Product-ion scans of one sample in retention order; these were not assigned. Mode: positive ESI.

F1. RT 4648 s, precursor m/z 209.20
[149.0205,100]|[153.1834,2]|[167.0495,50]|[191.0989,67]

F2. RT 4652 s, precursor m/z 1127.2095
[1034.3766,2]|[1053.3979,3]|[1074.2612,19]|[1091.6404,11]|[1092.2767,100]|[1109.3217,17]|[1110.3015,38]

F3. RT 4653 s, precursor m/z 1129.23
[1068.7762,3]|[1076.3173,15]|[1094.2897,100]|[1111.4756,13]|[1112.3031,74]

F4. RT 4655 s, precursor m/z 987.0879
[97.9004,7]|[205.2046,6]|[230.9268,6]|[303.0637,6]|[362.3504,6]|[431.4048,6]|[433.7699,6]|[547.6560,7]|[604.8926,7]|[650.8875,8]|[687.5048,7]|[826.1860,6]|[987.0912,100]

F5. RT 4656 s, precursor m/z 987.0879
[197.1219,4]|[463.6979,3]|[622.7598,5]|[631.8110,3]|[659.7603,7]|[664.8404,3]|[674.9656,4]|[687.7782,7]|[941.4910,5]|[952.0211,3]|[966.3738,4]|[968.3854,10]|[969.4406,65]|[970.3054,100]

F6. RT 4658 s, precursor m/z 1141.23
[283.2722,5]|[437.5205,4]|[521.6284,7]|[856.1711,3]|[857.1612,4]|[1082.4933,3]|[1083.3978,5]|[1085.3732,6]|[1088.3492,10]|[1105.2693,11]|[1106.3971,66]|[1122.5135,6]|[1123.3550,36]|[1124.3339,100]

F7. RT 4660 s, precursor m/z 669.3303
[277.3374,7]|[283.1843,6]|[295.3227,88]|[311.3284,4]|[340.0022,27]|[396.3604,2]|[534.8989,6]|[550.8868,3]|[552.7408,42]|[606.6887,5]|[610.5241,5]|[650.6665,8]|[651.8482,45]|[652.4801,100]

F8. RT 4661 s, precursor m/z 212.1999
[123.1509,43]|[124.1059,21]|[126.0904,32]|[127.1208,17]|[136.1274,22]|[138.1592,31]|[150.1927,13]|[155.1903,43]|[166.1955,50]|[169.1433,17]|[171.1032,10]|[179.2316,35]|[194.2278,60]|[195.1131,100]

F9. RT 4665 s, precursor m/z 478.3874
[102.1273,25]|[109.1002,4]|[167.9930,36]|[245.8879,12]|[263.9008,42]|[268.0083,4]|[281.9116,8]|[304.9020,10]|[322.9134,14]|[335.8268,5]|[353.8379,4]|[360.8379,100]|[419.8510,48]|[458.4205,5]

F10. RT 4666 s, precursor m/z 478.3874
[168.0438,27]|[279.2266,11]|[378.3435,10]|[391.3855,9]|[405.3555,10]|[418.2278,16]|[419.1220,10]|[420.1933,17]|[421.1760,20]|[433.3789,18]|[437.0059,15]|[442.7143,8]|[460.3042,100]|[461.3517,68]

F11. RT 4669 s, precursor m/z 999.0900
[574.6602,3]|[672.8060,3]|[673.6443,3]|[730.8348,4]|[800.0692,4]|[814.0323,3]|[844.6700,3]|[875.1362,3]|[939.1193,3]|[963.1255,9]|[964.1942,22]|[972.1913,2]|[981.1483,53]|[982.1342,100]

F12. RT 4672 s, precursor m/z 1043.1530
[356.4385,7]|[421.4606,4]|[715.7525,4]|[846.9923,4]|[918.9745,4]|[943.9625,3]|[945.1990,6]|[995.7482,4]|[1003.3583,3]|[1007.2341,4]|[1008.2986,9]|[1023.7304,5]|[1025.1910,32]|[1026.1932,100]

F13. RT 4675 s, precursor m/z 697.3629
[323.3295,83]|[339.9823,22]|[367.3401,3]|[552.7693,7]|[580.7230,26]|[585.7992,3]|[599.7928,3]|[639.6753,6]|[656.5709,3]|[661.2950,4]|[676.9473,3]|[678.0958,6]|[679.2840,19]|[680.3188,100]

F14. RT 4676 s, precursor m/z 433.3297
[85.0868,42]|[127.1113,79]|[141.1597,87]|[149.0528,37]|[167.0650,4]|[275.1327,88]|[287.2389,4]|[289.1394,100]|[293.1743,33]|[293.8419,5]|[307.2116,21]|[321.0247,8]|[322.9344,4]|[416.3295,4]

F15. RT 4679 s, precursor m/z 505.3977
[166.2132,20]|[193.1681,17]|[278.3142,26]|[393.3343,36]|[404.3386,23]|[417.0258,15]|[445.4144,21]|[446.1898,33]|[447.5060,33]|[458.2722,32]|[469.5162,22]|[487.4844,100]|[488.4431,84]|[489.2341,16]

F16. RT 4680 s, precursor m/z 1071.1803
[251.2742,7]|[370.3830,7]|[706.8387,5]|[815.9764,4]|[916.3427,4]|[1000.8304,4]|[1013.1806,3]|[1015.1198,3]|[1021.3860,4]|[1036.1890,5]|[1052.6862,14]|[1053.4578,33]|[1054.2538,78]|[1071.1820,100]

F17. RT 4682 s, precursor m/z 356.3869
[296.3309,6]|[298.2326,4]|[300.3747,31]|[339.3861,100]

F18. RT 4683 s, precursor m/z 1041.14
[505.4970,4]|[589.5941,2]|[700.8716,4]|[788.8952,3]|[832.0407,2]|[943.1072,7]|[981.5458,4]|[983.4598,5]|[999.1351,4]|[1005.0463,12]|[1006.1609,15]|[1011.2324,3]|[1023.1224,54]|[1024.1567,100]

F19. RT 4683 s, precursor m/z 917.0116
[282.3146,1]|[296.3305,3]|[300.3253,13]|[301.3288,1]|[328.3565,1]|[338.3772,3]|[352.3930,6]|[356.3879,26]|[357.3905,2]|[899.0024,4]|[900.0055,1]|[917.0109,100]

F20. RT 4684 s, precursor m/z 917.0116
[296.2965,5]|[300.3020,36]|[301.2966,6]|[328.3580,5]|[338.3857,10]|[352.4229,16]|[356.4272,100]|[357.4033,17]|[899.1014,89]|[900.1089,64]

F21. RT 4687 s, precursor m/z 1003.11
[412.4280,8]|[484.5295,8]|[633.9350,7]|[655.7682,8]|[737.8765,8]|[841.2348,8]|[942.9611,13]|[958.2452,10]|[959.1702,9]|[974.9089,7]|[985.2095,74]|[986.1348,100]|[989.3532,7]|[994.7748,13]

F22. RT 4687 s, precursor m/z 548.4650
[102.8759,13]|[167.1908,16]|[246.1299,13]|[255.0301,13]|[301.7277,17]|[333.3363,14]|[490.3336,100]

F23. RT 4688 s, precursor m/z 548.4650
[235.2362,5]|[237.2653,7]|[305.0874,8]|[389.2895,9]|[475.5142,14]|[489.1728,16]|[490.4179,100]|[492.3444,11]|[502.9421,9]|[513.3746,6]|[530.5441,57]|[531.4146,46]|[532.2714,16]|[540.0151,16]

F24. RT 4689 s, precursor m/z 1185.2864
[513.5447,8]|[593.7452,12]|[704.0079,8]|[835.2601,10]|[886.1949,10]|[887.9305,10]|[891.0583,8]|[1074.7874,10]|[1129.4443,8]|[1132.4830,19]|[1149.4971,13]|[1150.5040,17]|[1167.4871,100]|[1168.5305,41]

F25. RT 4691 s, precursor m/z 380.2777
[169.1735,29]|[173.0877,10]|[251.0822,19]|[268.2124,13]|[269.2641,18]|[280.2637,22]|[282.3487,19]|[294.0429,33]|[308.1121,14]|[319.3898,21]|[322.1005,11]|[324.2030,24]|[362.3644,100]|[363.3521,43]

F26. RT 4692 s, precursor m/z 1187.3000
[1004.3535,4]|[1090.2241,3]|[1110.5023,6]|[1111.4812,3]|[1115.3024,4]|[1131.1196,4]|[1132.3829,11]|[1134.2036,5]|[1151.3217,15]|[1152.3411,9]|[1169.3590,100]|[1170.3488,10]|[1171.3306,3]|[1185.2352,9]

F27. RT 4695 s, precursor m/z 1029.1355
[466.6630,2]|[647.7054,2]|[804.1081,2]|[922.0384,2]|[994.4294,6]|[999.1562,6]|[1001.6543,2]|[1010.1537,9]|[1011.5127,33]|[1012.2770,100]

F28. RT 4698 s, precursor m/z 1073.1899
[341.4097,5]|[365.7287,5]|[620.5154,5]|[685.7373,4]|[802.0927,4]|[805.0146,4]|[955.6008,4]|[974.2661,4]|[1013.6206,5]|[1037.5850,5]|[1038.2015,5]|[1054.7131,16]|[1055.6956,81]|[1056.3351,100]

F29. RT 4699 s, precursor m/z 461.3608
[85.1084,48]|[99.0877,48]|[141.1207,90]|[149.0398,14]|[155.1226,65]|[166.9676,3]|[289.0977,100]|[289.7677,3]|[303.1957,88]|[307.1677,41]|[321.2750,35]|[403.3563,4]|[443.5111,6]|[444.4881,3]

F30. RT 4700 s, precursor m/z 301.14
[240.2321,2]|[245.0787,1]|[277.8257,1]|[282.3147,1]|[301.1399,100]

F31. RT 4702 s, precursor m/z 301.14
[189.2151,10]|[199.0746,9]|[213.2329,9]|[214.1564,7]|[227.2543,13]|[240.2444,100]|[241.0497,23]|[243.2699,9]|[245.1808,14]|[257.1628,7]|[259.0445,7]|[282.3532,64]|[283.2959,74]|[284.2866,13]

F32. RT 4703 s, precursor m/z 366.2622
[153.0002,6]|[234.2567,5]|[251.2395,4]|[282.3390,5]|[306.3685,7]|[307.3603,5]|[309.1546,100]|[313.2611,4]|[322.2807,16]|[323.1783,7]|[325.3528,5]|[330.4078,12]|[340.1466,32]|[349.3146,19]

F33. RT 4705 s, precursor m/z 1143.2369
[1101.4603,2]|[1126.2919,100]|[1127.1986,3]

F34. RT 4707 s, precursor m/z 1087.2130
[356.2259,9]|[443.4435,8]|[742.0353,8]|[966.1445,9]|[1028.8481,10]|[1031.3287,12]|[1045.0491,10]|[1051.1951,11]|[1052.0923,14]|[1053.2949,16]|[1056.8267,8]|[1069.3423,100]|[1070.3556,97]|[1085.3102,7]

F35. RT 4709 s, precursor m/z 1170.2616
[539.6363,3]|[576.8450,2]|[857.5327,4]|[919.6118,4]|[1031.8275,2]|[1059.4540,2]|[1074.5873,3]|[1097.4202,5]|[1115.4534,7]|[1127.0870,4]|[1136.2915,25]|[1141.5621,6]|[1153.2590,17]|[1154.5046,100]

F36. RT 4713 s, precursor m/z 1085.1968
[341.1176,4]|[531.6310,4]|[592.9869,5]|[730.8986,4]|[885.1141,5]|[908.1646,4]|[1032.2031,5]|[1049.4498,7]|[1050.3103,10]|[1052.1833,5]|[1057.3052,5]|[1064.9694,5]|[1067.3055,38]|[1068.1627,100]

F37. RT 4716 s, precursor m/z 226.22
[58.0354,20]|[100.0940,39]|[138.1836,22]|[139.1049,5]|[141.1431,29]|[154.1972,13]|[166.0682,78]|[168.2001,10]|[169.1650,63]|[183.9897,12]|[185.0548,24]|[186.1439,4]|[208.1441,100]|[209.1799,56]

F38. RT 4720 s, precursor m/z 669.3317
[283.2641,4]|[294.3399,4]|[295.3034,76]|[311.3656,8]|[340.1447,33]|[436.0578,5]|[550.7708,11]|[552.7682,39]|[567.1929,6]|[580.6723,4]|[606.8573,5]|[650.5560,13]|[651.6089,28]|[652.3352,100]

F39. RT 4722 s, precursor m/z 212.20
[58.0607,64]|[72.0862,100]|[109.0479,5]|[123.0994,17]|[126.1533,33]|[136.1765,7]|[154.1330,28]|[166.1886,69]|[167.0071,9]|[170.0379,23]|[171.0465,12]|[184.1883,11]|[194.1956,45]|[195.2115,78]

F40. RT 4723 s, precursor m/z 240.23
[72.0635,28]|[100.0872,77]|[140.1418,10]|[142.1120,10]|[152.1833,13]|[154.1954,13]|[164.2120,16]|[168.1946,26]|[180.1349,100]|[181.0731,71]|[181.9865,61]|[194.2349,77]|[222.2411,45]|[223.2274,40]

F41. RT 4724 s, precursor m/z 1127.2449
[754.8033,8]|[784.1718,5]|[920.3930,5]|[978.3842,6]|[1029.2921,8]|[1031.3085,5]|[1053.1088,7]|[1066.6200,6]|[1069.5825,6]|[1074.3770,16]|[1091.3928,22]|[1092.3513,52]|[1109.4257,100]|[1110.4338,93]

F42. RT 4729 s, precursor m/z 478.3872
[92.8623,4]|[102.1273,17]|[103.1302,5]|[120.1162,4]|[167.9935,27]|[187.8055,4]|[245.8907,9]|[263.9012,35]|[281.9094,7]|[304.9033,22]|[322.9134,24]|[360.8378,100]|[404.0002,4]|[419.8514,77]

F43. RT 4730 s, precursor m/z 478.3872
[168.1861,10]|[354.4321,11]|[363.3405,10]|[390.3174,10]|[418.2779,18]|[419.2660,37]|[420.0718,31]|[421.0761,29]|[442.4204,10]|[443.4390,11]|[446.3858,31]|[460.4095,100]|[461.3455,84]|[469.5447,22]

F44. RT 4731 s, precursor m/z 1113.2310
[757.5730,5]|[776.1254,5]|[860.8492,7]|[877.6413,5]|[1020.3024,5]|[1031.0007,5]|[1053.1301,6]|[1055.0471,8]|[1067.4877,5]|[1078.1638,14]|[1093.3777,5]|[1095.2588,39]|[1096.2704,100]|[1108.2944,7]

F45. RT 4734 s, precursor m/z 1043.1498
[426.8928,3]|[535.5165,3]|[759.9128,7]|[776.0635,3]|[821.6890,4]|[830.8458,3]|[982.6635,4]|[983.4422,6]|[1007.4449,4]|[1008.2655,12]|[1011.3518,3]|[1024.6603,15]|[1025.3475,44]|[1026.2778,100]

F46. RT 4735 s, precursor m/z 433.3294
[85.1133,45]|[99.0957,24]|[127.0972,74]|[141.1327,94]|[149.0945,21]|[275.2438,89]|[288.3594,12]|[289.1514,100]|[293.2076,29]|[307.2975,24]|[321.0415,10]|[322.9254,5]|[415.4104,14]|[416.3510,8]

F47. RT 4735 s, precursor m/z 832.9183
[124.9995,3]|[184.0729,100]|[185.0769,2]|[300.3251,47]|[328.3576,3]|[338.3772,27]|[744.8364,2]|[832.9194,22]

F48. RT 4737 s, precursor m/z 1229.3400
[781.9235,5]|[944.8767,4]|[1063.4525,4]|[1074.2378,5]|[1132.5966,4]|[1159.9659,4]|[1169.6360,4]|[1172.6475,7]|[1174.3075,14]|[1176.4862,4]|[1193.4371,13]|[1194.5345,4]|[1211.3864,100]|[1212.2406,19]

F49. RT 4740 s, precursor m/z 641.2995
[249.2988,4]|[267.3363,66]|[283.3200,6]|[340.1375,39]|[340.8949,4]|[493.5327,3]|[510.7080,4]|[524.6728,22]|[534.8909,4]|[582.4269,3]|[583.6110,6]|[623.0461,8]|[623.7553,29]|[624.4388,100]

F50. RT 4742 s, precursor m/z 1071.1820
[267.2705,2]|[356.3757,3]|[538.8828,2]|[801.2362,3]|[1013.8345,2]|[1035.0154,5]|[1036.1860,3]|[1052.9591,28]|[1054.1423,100]

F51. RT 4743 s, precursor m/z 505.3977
[137.1288,17]|[281.9640,14]|[291.2205,12]|[393.4421,15]|[429.3669,12]|[441.1680,12]|[445.5247,14]|[446.5344,19]|[447.3766,21]|[469.2878,17]|[478.6750,22]|[487.4937,100]|[488.2529,44]|[496.5197,23]

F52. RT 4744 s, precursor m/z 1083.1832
[97.1006,5]|[109.0996,6]|[132.9797,5]|[174.1039,5]|[206.7825,6]|[263.8199,5]|[450.5159,5]|[675.4132,6]|[730.2091,5]|[762.0670,6]|[809.4082,5]|[877.8442,6]|[1065.1691,7]|[1083.1840,100]

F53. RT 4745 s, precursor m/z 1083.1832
[620.8052,4]|[798.7487,5]|[828.0437,6]|[985.3315,7]|[998.7855,4]|[1023.3499,5]|[1025.4785,7]|[1041.2811,6]|[1047.4122,15]|[1048.3336,29]|[1054.3579,7]|[1065.3767,67]|[1066.3079,100]|[1066.9194,6]

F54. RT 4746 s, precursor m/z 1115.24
[281.1629,4]|[572.7471,4]|[582.5903,7]|[777.0734,5]|[810.0259,4]|[866.9762,5]|[967.9279,7]|[1024.8486,9]|[1068.7693,5]|[1080.4150,10]|[1097.2194,37]|[1098.2385,100]|[1106.0203,5]|[1115.2327,88]

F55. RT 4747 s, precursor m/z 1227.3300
[606.8704,9]|[669.9175,9]|[735.1699,13]|[919.1302,11]|[1007.4952,9]|[1011.7304,9]|[1056.1943,13]|[1096.6982,15]|[1151.6790,20]|[1166.4559,9]|[1174.5328,17]|[1192.4888,24]|[1209.6896,54]|[1210.4944,100]

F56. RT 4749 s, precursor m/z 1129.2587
[723.0215,10]|[879.8660,18]|[892.9500,8]|[1003.2701,10]|[1004.6382,8]|[1026.5210,10]|[1055.3497,9]|[1056.2256,15]|[1087.3148,8]|[1090.6947,17]|[1094.3104,17]|[1096.3593,11]|[1111.5742,100]|[1112.3580,70]

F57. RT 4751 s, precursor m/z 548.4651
[219.1942,10]|[267.3361,10]|[306.3458,9]|[327.2628,11]|[406.1651,8]|[450.0831,11]|[488.4152,16]|[489.4195,27]|[490.4712,59]|[530.5531,100]|[531.4573,95]|[532.4768,12]|[539.6399,9]|[540.4652,10]

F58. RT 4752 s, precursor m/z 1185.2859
[1132.4147,3]|[1150.5377,3]|[1167.5131,7]|[1168.3781,100]

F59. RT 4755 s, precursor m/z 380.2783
[123.1158,9]|[196.2078,12]|[204.9684,10]|[267.2027,8]|[271.1360,11]|[308.9749,15]|[318.3698,10]|[320.3609,26]|[321.7265,19]|[335.6820,14]|[346.2716,10]|[362.4035,100]|[363.1465,37]|[364.1284,25]

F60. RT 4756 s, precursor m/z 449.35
[85.1111,43]|[141.1435,92]|[149.1237,8]|[151.1523,7]|[289.3349,32]|[290.2233,100]|[291.1679,93]|[307.2590,14]|[308.2814,26]|[309.2263,30]|[389.1418,6]|[391.2780,7]|[393.1527,12]|[431.4858,12]

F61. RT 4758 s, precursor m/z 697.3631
[305.3513,16]|[312.3461,6]|[323.3394,100]|[340.0179,17]|[497.5274,3]|[552.6401,8]|[566.6453,4]|[580.6154,35]|[602.3623,3]|[637.4876,6]|[639.1816,11]|[678.7678,27]|[680.0371,65]|[680.8458,9]

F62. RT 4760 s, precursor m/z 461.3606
[99.1205,44]|[141.1389,64]|[149.1229,9]|[155.1469,55]|[167.1038,2]|[289.1607,100]|[302.1609,4]|[303.2418,86]|[307.3036,36]|[321.2047,31]|[403.3254,3]|[443.3888,4]|[444.4954,3]

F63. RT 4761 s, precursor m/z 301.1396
[167.9175,1]|[240.2321,5]|[245.0778,1]|[276.8182,1]|[277.8262,1]|[282.3145,2]|[301.1402,100]

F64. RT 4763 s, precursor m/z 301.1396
[68.9949,7]|[167.0232,7]|[203.2598,7]|[217.1916,13]|[219.1978,4]|[231.2400,11]|[241.2031,33]|[242.0827,20]|[243.2453,5]|[245.1527,20]|[258.1255,8]|[283.3065,100]|[284.3395,32]|[285.1660,16]

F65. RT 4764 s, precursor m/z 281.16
[128.9932,12]|[132.0238,12]|[149.0233,88]|[150.0263,100]|[151.0281,97]|[185.8882,11]|[194.0813,11]|[206.9516,14]|[231.7731,15]|[281.1600,22]

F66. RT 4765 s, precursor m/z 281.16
[140.9854,2]|[149.1691,4]|[150.1281,12]|[151.0777,18]|[204.9931,25]|[206.0904,44]|[207.0327,100]|[221.2495,2]|[235.2560,3]|[245.2112,4]|[263.2867,19]|[264.2440,7]

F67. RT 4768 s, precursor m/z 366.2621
[106.0204,5]|[240.2690,8]|[265.8805,5]|[292.2352,5]|[306.2336,14]|[307.1574,12]|[309.1211,100]|[321.3076,13]|[322.3196,23]|[339.2115,5]|[340.2188,24]|[348.3360,61]|[349.3220,44]|[350.0138,11]

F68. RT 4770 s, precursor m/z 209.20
[100.1327,4]|[149.0406,100]|[167.0205,54]|[191.0478,78]

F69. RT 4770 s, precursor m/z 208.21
[207.1950,1]|[208.1203,1]|[208.1360,1]|[208.1691,24]|[208.2055,100]|[208.2457,1]

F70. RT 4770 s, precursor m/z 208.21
[148.1953,12]|[149.1509,100]|[166.1931,40]|[168.2035,4]|[180.2343,32]|[191.2314,11]

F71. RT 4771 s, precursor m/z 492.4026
[175.1607,13]|[211.1215,8]|[224.1776,13]|[231.2111,9]|[318.0497,12]|[433.3392,19]|[434.3007,64]|[435.2323,14]|[447.4154,60]|[456.2784,9]|[464.2794,28]|[474.3810,100]|[475.3745,62]|[483.9798,9]

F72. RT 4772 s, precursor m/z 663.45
[439.2027,5]|[495.2636,77]|[551.3266,100]|[607.3887,48]|[663.4495,8]

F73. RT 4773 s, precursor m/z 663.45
[551.4117,16]|[607.3729,100]|[608.0721,3]|[646.7711,20]

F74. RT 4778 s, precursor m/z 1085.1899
[604.7031,4]|[607.0806,4]|[785.9926,4]|[932.9454,8]|[995.9680,4]|[997.0555,4]|[1039.2253,6]|[1041.4476,6]|[1047.4177,5]|[1050.4758,7]|[1051.2703,6]|[1067.3097,47]|[1068.1970,100]|[1076.3929,5]

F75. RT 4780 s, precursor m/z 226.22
[57.9865,15]|[72.0509,34]|[152.1148,15]|[164.1831,35]|[166.1978,42]|[167.1967,16]|[180.2276,86]|[181.2288,10]|[183.1236,8]|[185.1353,23]|[186.0979,6]|[194.0960,8]|[208.2476,100]|[209.2104,47]

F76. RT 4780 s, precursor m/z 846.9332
[184.0729,21]|[300.3255,3]|[338.3773,6]|[356.3877,100]|[590.6539,5]|[828.9248,3]|[846.9332,88]

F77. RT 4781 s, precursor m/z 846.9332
[356.3993,100]|[661.8352,2]

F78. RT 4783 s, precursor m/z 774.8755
[774.4472,1]|[774.5095,1]|[774.5749,1]|[774.6380,1]|[774.8764,100]|[775.0959,1]|[775.1623,1]|[775.2266,1]|[775.2933,1]|[775.3594,1]

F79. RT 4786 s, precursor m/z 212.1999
[58.0587,64]|[136.0125,4]|[140.1662,10]|[150.1467,28]|[156.0131,13]|[158.0649,4]|[166.1893,100]|[168.1692,3]|[170.0513,8]|[180.2097,9]|[194.2402,54]|[195.2049,48]

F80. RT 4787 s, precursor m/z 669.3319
[277.2351,8]|[283.2204,3]|[294.1837,5]|[295.3099,82]|[340.0355,21]|[355.3326,3]|[401.4337,2]|[534.7966,2]|[537.3876,2]|[550.8768,3]|[552.6870,37]|[650.9475,19]|[652.1513,100]|[652.8555,4]

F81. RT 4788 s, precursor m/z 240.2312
[100.1329,66]|[137.0611,6]|[152.1845,23]|[164.1885,18]|[166.2039,22]|[168.1151,9]|[179.1980,15]|[180.2333,59]|[181.1960,84]|[182.0328,100]|[194.2496,52]|[207.0896,11]|[222.1622,63]|[223.2792,70]

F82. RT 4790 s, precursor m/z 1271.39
[396.4166,3]|[541.4980,4]|[666.8605,6]|[1187.1960,4]|[1197.3844,6]|[1211.4980,4]|[1212.9348,4]|[1215.4058,6]|[1216.4440,10]|[1218.5612,5]|[1222.6329,3]|[1235.6421,11]|[1253.5581,100]|[1254.5808,15]

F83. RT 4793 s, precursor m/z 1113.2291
[225.2554,4]|[237.3007,4]|[448.2556,2]|[530.2936,3]|[659.9088,2]|[697.8449,2]|[845.8524,2]|[860.8283,3]|[1015.2599,2]|[1020.4446,3]|[1078.0743,4]|[1081.3578,2]|[1095.1211,24]|[1096.2021,100]

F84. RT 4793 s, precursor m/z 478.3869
[102.1271,13]|[139.1824,3]|[167.9931,24]|[245.8893,14]|[246.8966,3]|[260.1282,3]|[263.9005,46]|[281.9103,6]|[304.9030,18]|[322.9145,18]|[360.8378,100]|[395.9747,4]|[418.8601,4]|[419.8511,56]

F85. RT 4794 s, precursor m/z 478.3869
[102.0604,15]|[320.2198,22]|[327.3839,14]|[341.1962,19]|[351.4128,12]|[418.9742,26]|[420.0635,30]|[421.2526,12]|[422.5071,25]|[432.9049,19]|[437.2049,13]|[460.3954,100]|[461.3948,58]|[470.5658,16]

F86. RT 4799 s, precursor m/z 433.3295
[85.1107,41]|[127.1210,75]|[141.1136,76]|[149.0708,25]|[275.1078,100]|[286.7754,3]|[289.1264,87]|[293.2222,28]|[307.2715,21]|[321.0538,6]|[323.0675,3]|[375.2024,4]|[398.3184,2]|[416.3825,6]

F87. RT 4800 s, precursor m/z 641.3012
[249.3006,6]|[267.2386,40]|[283.3051,3]|[284.1891,4]|[340.1024,27]|[501.5266,2]|[510.5633,3]|[524.6734,13]|[553.2971,3]|[600.5187,2]|[623.3980,31]|[624.3674,100]|[626.0440,3]

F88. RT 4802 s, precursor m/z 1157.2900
[295.1920,13]|[835.1182,24]|[858.5284,14]|[875.2063,13]|[900.1517,56]|[991.3018,20]|[994.6702,22]|[1000.7302,25]|[1037.3042,16]|[1060.4854,23]|[1101.1338,44]|[1109.5244,28]|[1139.3228,71]|[1140.5437,100]

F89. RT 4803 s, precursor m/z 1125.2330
[642.9218,4]|[703.9047,4]|[788.1096,4]|[842.9456,4]|[1039.3054,5]|[1042.3790,5]|[1066.6477,4]|[1068.1898,11]|[1070.1809,8]|[1080.2892,4]|[1090.0487,16]|[1091.3678,16]|[1108.1721,21]|[1109.1964,100]

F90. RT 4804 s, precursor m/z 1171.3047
[539.0063,35]|[632.6685,28]|[733.0670,25]|[802.6005,19]|[847.3524,17]|[872.6851,24]|[877.4246,17]|[975.1747,34]|[1040.2855,14]|[1116.0115,25]|[1135.3223,51]|[1149.7026,17]|[1153.4556,100]|[1154.3317,21]

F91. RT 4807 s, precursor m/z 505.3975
[283.2480,48]|[305.2243,44]|[377.4628,20]|[391.0125,22]|[407.2768,24]|[438.3581,19]|[445.0121,47]|[447.3797,23]|[448.4452,36]|[478.5840,24]|[487.5034,100]|[488.3627,48]|[489.2979,33]|[497.0312,33]

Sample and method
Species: Homo sapiens
Mass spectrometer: LTQ Orbitrap Velos
Study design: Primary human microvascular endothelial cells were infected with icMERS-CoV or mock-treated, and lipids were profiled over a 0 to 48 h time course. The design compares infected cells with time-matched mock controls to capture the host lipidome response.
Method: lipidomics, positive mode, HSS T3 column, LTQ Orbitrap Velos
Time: 24 h
Material: primary human microvascular endothelial cells
Extract: MPLEx chloroform phase (lipids)
Treatment: mock infection
Study: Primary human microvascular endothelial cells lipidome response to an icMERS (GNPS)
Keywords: omics, lipidomics, MERS-CoV
Accession: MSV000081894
